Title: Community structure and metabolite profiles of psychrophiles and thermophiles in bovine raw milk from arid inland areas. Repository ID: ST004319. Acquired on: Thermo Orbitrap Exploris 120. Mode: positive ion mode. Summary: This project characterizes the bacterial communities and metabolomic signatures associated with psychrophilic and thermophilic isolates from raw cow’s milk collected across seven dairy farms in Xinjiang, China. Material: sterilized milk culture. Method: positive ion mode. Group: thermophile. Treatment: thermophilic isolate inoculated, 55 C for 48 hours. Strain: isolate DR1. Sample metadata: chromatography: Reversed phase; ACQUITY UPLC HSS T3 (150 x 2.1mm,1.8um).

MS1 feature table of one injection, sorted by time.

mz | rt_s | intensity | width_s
239.665 | 367 | 1.7e5 | 2
815.641 | 367 | 9.6e4 | 15
656.455 | 367 | 7.6e4 | 2
341.196 | 367 | 6.0e4 | 2
518.407 | 367 | 4.1e5 | 3
149.060 | 367 | 3.2e5 | 3
337.106 | 367 | 1.3e5 | 2
418.245 | 367 | 1.1e5 | 6
449.373 | 367 | 1.1e5 | 2
121.029 | 367 | 7.9e4 | 2
658.107 | 367 | 6.5e4 | 4
578.406 | 367 | 6.2e4 | 6
672.782 | 367 | 8.9e4 | 5
356.390 | 367 | 7.1e4 | 2
417.242 | 367 | 6.5e4 | 26
438.321 | 367 | 6.0e4 | 5
745.501 | 367 | 6.0e4 | 8
697.630 | 367 | 5.7e4 | 3
284.332 | 367 | 3.8e5 | 4
707.393 | 367 | 3.4e5 | 17
423.200 | 367 | 1.7e5 | 5
123.081 | 367 | 8.7e4 | 4
565.382 | 367 | 8.1e4 | 5
722.481 | 367 | 7.7e4 | 9
442.427 | 368 | 2.5e5 | 2
466.294 | 368 | 7.0e4 | 3
578.740 | 368 | 6.8e4 | 2
394.339 | 368 | 5.9e4 | 2
235.170 | 368 | 5.5e4 | 9
329.006 | 368 | 1.3e5 | 3
658.442 | 368 | 8.2e4 | 4
331.341 | 368 | 7.0e4 | 4
318.099 | 368 | 6.7e4 | 2
734.571 | 368 | 6.1e4 | 10
327.009 | 368 | 2.3e5 | 3
401.346 | 368 | 7.5e4 | 10
316.225 | 368 | 5.7e4 | 1
277.217 | 369 | 5.0e5 | 3
199.170 | 369 | 1.6e5 | 3
277.180 | 369 | 9.2e4 | 3
700.646 | 369 | 5.8e4 | 8
509.237 | 369 | 1.7e5 | 4
111.117 | 369 | 1.6e5 | 3
324.252 | 369 | 1.2e5 | 3
292.226 | 369 | 7.3e4 | 2
924.535 | 369 | 5.4e4 | 12
312.363 | 369 | 1.8e5 | 3
331.181 | 369 | 9.5e4 | 2
629.090 | 369 | 9.3e4 | 5
402.395 | 369 | 9.2e4 | 3
215.126 | 369 | 7.9e4 | 26
325.217 | 369 | 7.5e4 | 2
642.113 | 369 | 7.3e4 | 4
550.707 | 369 | 1.1e5 | 4
627.104 | 369 | 7.5e4 | 2
766.561 | 369 | 7.4e4 | 17
223.170 | 369 | 6.3e4 | 2
504.282 | 370 | 1.2e5 | 4
298.312 | 370 | 1.1e5 | 11
270.244 | 370 | 8.1e4 | 4
764.522 | 370 | 8.0e4 | 3
509.280 | 370 | 7.9e4 | 12
602.523 | 370 | 7.8e4 | 11
532.314 | 370 | 7.3e4 | 2
102.128 | 370 | 6.2e4 | 25
812.556 | 370 | 6.1e4 | 3
377.705 | 370 | 5.4e4 | 1
532.357 | 370 | 1.9e5 | 17
280.264 | 370 | 1.2e5 | 3
368.390 | 370 | 8.4e4 | 4
641.779 | 370 | 7.9e4 | 2
237.186 | 370 | 7.8e4 | 5
565.716 | 370 | 6.8e4 | 6
937.548 | 370 | 5.8e4 | 8
364.696 | 370 | 5.8e4 | 4
705.526 | 370 | 5.7e4 | 5
380.340 | 370 | 1.7e5 | 5
293.212 | 370 | 1.5e5 | 4
320.257 | 370 | 1.0e5 | 3
643.765 | 370 | 9.3e4 | 4
453.336 | 370 | 8.9e4 | 4
416.362 | 370 | 7.8e4 | 12
395.368 | 370 | 7.8e4 | 13
113.035 | 370 | 6.7e4 | 15
774.640 | 370 | 6.4e4 | 9
475.347 | 370 | 5.7e4 | 5
367.247 | 370 | 5.5e4 | 3
708.397 | 371 | 1.6e5 | 12
883.546 | 371 | 1.4e5 | 2
299.259 | 371 | 1.3e5 | 9
408.353 | 371 | 8.0e4 | 14
512.417 | 371 | 6.5e4 | 7
666.464 | 371 | 5.8e4 | 4
211.170 | 371 | 5.6e4 | 10
297.083 | 371 | 3.7e5 | 3
390.374 | 371 | 1.0e5 | 2
411.363 | 371 | 1.0e5 | 11
299.063 | 371 | 9.1e4 | 3
808.582 | 371 | 8.6e4 | 10
274.093 | 371 | 7.2e4 | 3
